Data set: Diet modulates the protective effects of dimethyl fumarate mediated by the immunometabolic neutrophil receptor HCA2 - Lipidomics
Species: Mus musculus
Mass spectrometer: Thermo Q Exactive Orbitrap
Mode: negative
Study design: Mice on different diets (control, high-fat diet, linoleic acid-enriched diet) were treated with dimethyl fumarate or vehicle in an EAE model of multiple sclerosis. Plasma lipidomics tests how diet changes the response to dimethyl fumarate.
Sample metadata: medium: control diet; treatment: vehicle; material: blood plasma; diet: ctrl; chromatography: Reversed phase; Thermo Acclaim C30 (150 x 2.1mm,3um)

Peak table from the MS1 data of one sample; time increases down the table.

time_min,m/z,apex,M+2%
19.43,1019.828,9.6e4,-
19.43,734.831,6.6e4,-
19.43,1086.810,4.7e4,-
19.43,968.804,4.1e4,-
19.48,806.880,2.1e5,-
19.48,657.892,7.6e4,-
19.48,766.864,6.4e4,-
19.48,712.892,4.3e4,-
19.53,724.876,5.0e5,-
19.53,714.847,1.7e5,-
19.53,1010.844,9.5e4,-
19.53,673.879,7.6e4,-
19.53,752.907,6.7e4,-
19.53,680.859,6.3e4,-
19.53,762.855,4.4e4,-
19.53,870.807,4.1e4,-
19.57,874.868,1.6e5,-
19.57,996.827,1.5e5,-
19.57,816.835,5.1e4,-
19.57,760.492,4.5e4,48
19.62,676.398,2.3e5,41
19.62,714.459,1.4e5,13
19.62,704.429,1.4e5,40
19.62,658.397,1.1e5,-
19.62,742.490,7.9e4,-
19.62,994.825,5.9e4,-
19.62,748.847,5.8e4,-
19.62,770.522,4.4e4,-
19.66,738.892,2.5e5,-
19.66,686.427,2.3e5,12
19.66,732.461,8.0e4,38
19.66,666.369,8.0e4,53
19.66,1044.838,7.7e4,-
19.66,700.479,6.9e4,-
19.66,700.444,6.0e4,-
19.66,648.857,6.0e4,-
19.66,716.845,5.3e4,-
19.66,428.070,5.3e4,-
19.66,352.854,4.8e4,-
19.66,888.883,4.7e4,-
19.66,366.870,4.5e4,-
19.66,837.080,4.3e4,-
19.66,694.401,4.3e4,55
19.71,656.888,6.7e5,-
19.71,670.904,3.1e5,5
19.71,862.687,9.4e4,-
19.71,632.927,6.3e4,-
19.75,602.916,4.2e5,-
19.75,316.948,1.5e5,-
19.75,605.891,9.4e4,-
19.75,616.931,8.4e4,-
19.75,592.887,8.1e4,-
19.75,630.888,8.0e4,-
19.75,580.868,7.3e4,-
19.75,684.919,6.2e4,-
19.75,512.880,5.6e4,-
19.75,769.092,4.9e4,-
19.75,496.950,4.1e4,-
19.88,1070.853,6.5e4,-
19.94,1092.904,1.1e5,-
19.94,976.837,6.6e4,-
19.94,1045.843,5.1e4,-
19.94,1204.913,4.1e4,36
19.97,1118.922,4.3e4,-
20.02,1066.889,6.5e4,-
20.05,1093.894,1.2e5,-
20.05,1046.854,9.0e4,27
20.05,796.742,4.9e4,-
20.10,534.927,3.3e5,-
20.10,578.870,2.4e5,-
20.10,738.890,2.1e5,-
20.10,510.882,1.8e5,-
20.10,384.936,1.4e5,-
20.10,714.845,1.3e5,-
20.10,537.901,8.3e4,-
20.10,660.873,7.7e4,-
20.10,630.887,7.6e4,-
20.10,1187.895,6.3e4,28
20.10,524.897,6.2e4,-
20.10,564.937,5.5e4,-
20.10,442.894,4.8e4,-
20.10,603.918,4.7e4,-
20.10,734.829,4.2e4,-
20.10,1161.881,4.0e4,29
20.10,700.912,4.0e4,-
20.14,452.924,3.2e5,-
20.14,1119.907,2.2e5,-
20.14,466.939,1.4e5,-
20.14,633.115,7.6e4,-
20.14,548.943,6.1e4,-
20.14,701.103,6.0e4,-
20.14,632.925,5.8e4,-
20.14,673.877,5.4e4,-
20.14,562.899,4.8e4,-
20.19,565.127,9.4e4,-
20.19,1094.895,8.5e4,-
20.19,379.157,4.6e4,-
20.19,1022.853,4.6e4,-
20.23,1002.851,1.8e5,-
20.23,497.139,1.0e5,-
20.23,429.151,8.1e4,-
20.37,899.735,1.2e5,-
20.37,1390.050,1.0e5,35
20.41,978.850,5.1e5,23
20.41,975.767,5.4e4,-
20.44,952.835,2.4e5,-
20.44,949.751,6.5e4,-
20.44,593.588,4.6e4,-
20.49,361.163,7.1e5,3
20.49,954.850,2.7e5,-
20.49,1094.921,9.9e4,-
20.49,1107.907,4.4e4,-
20.53,714.457,1.0e5,-
20.53,438.098,8.9e4,-
20.53,676.397,8.1e4,37
20.53,990.850,7.8e4,-
20.53,704.428,7.5e4,46
20.53,428.069,6.6e4,-
20.53,742.488,6.2e4,-
20.53,1427.994,5.9e4,-
20.53,658.394,5.2e4,-
20.53,648.365,4.9e4,-
20.53,352.853,4.7e4,-
20.53,732.459,4.6e4,-
20.53,420.841,4.5e4,-
20.58,520.910,7.2e5,4
20.58,588.898,6.8e5,4
20.58,656.886,3.3e5,5
20.58,602.914,2.8e5,-
20.58,452.923,2.7e5,-
20.58,534.926,2.6e5,4
20.58,724.873,2.0e5,-
20.58,928.835,1.9e5,-
20.58,670.902,1.7e5,-
20.58,578.869,1.4e5,34
20.58,1189.909,1.4e5,-
20.58,510.881,1.4e5,-
20.58,378.153,1.2e5,-
20.58,792.861,1.2e5,-
20.58,384.935,1.2e5,-
20.58,316.948,1.1e5,-
20.58,738.889,1.1e5,-
20.58,646.857,9.3e4,-
20.58,1257.895,8.7e4,26
20.58,860.849,8.2e4,-
20.58,806.877,7.7e4,-
20.58,633.114,6.9e4,-
20.58,714.845,6.7e4,-
20.58,701.101,6.3e4,-
20.58,874.864,6.0e4,-
20.58,616.929,5.9e4,-
20.58,537.901,5.8e4,-
20.58,1325.882,5.6e4,45
20.58,592.885,5.6e4,-
20.58,782.832,5.3e4,-
20.58,605.889,5.1e4,-
20.58,918.807,4.6e4,28
20.58,996.821,4.6e4,-
20.58,524.897,4.5e4,-
20.58,548.942,4.3e4,-
20.58,660.873,4.2e4,-
20.62,1121.921,5.0e5,-
20.62,1163.893,9.7e4,24
20.62,1393.869,5.5e4,31
20.62,1231.879,4.8e4,-
20.67,1095.906,3.5e5,28
20.67,966.850,2.2e5,28
20.72,1069.890,5.5e4,23
20.76,901.751,2.5e5,-
20.76,1004.865,1.5e5,25
20.79,930.850,1.8e5,-
20.79,942.851,1.0e5,-
20.84,293.176,1.8e5,-
20.84,961.788,5.8e4,-
20.88,980.866,4.6e5,29
20.88,904.835,8.5e4,-
20.88,1456.025,6.0e4,42
20.92,656.886,4.0e5,-
20.92,956.866,3.5e5,-
20.92,602.914,3.4e5,-
20.92,534.926,3.2e5,-
20.92,452.923,2.7e5,-
20.92,724.873,2.5e5,-
20.92,670.902,2.1e5,-
20.92,578.869,1.7e5,-
20.92,510.881,1.3e5,-
20.92,792.861,1.3e5,-
20.92,738.889,1.3e5,-
20.92,646.857,1.2e5,-
20.92,378.153,1.1e5,-
20.92,384.935,1.1e5,-
20.92,316.948,1.1e5,-
20.92,860.849,9.7e4,-
20.92,565.126,8.7e4,-
20.92,806.876,8.7e4,-
20.92,714.845,7.7e4,-
20.92,633.114,7.0e4,-
20.92,616.929,6.4e4,-
20.92,874.865,6.4e4,-
20.92,701.101,6.3e4,-
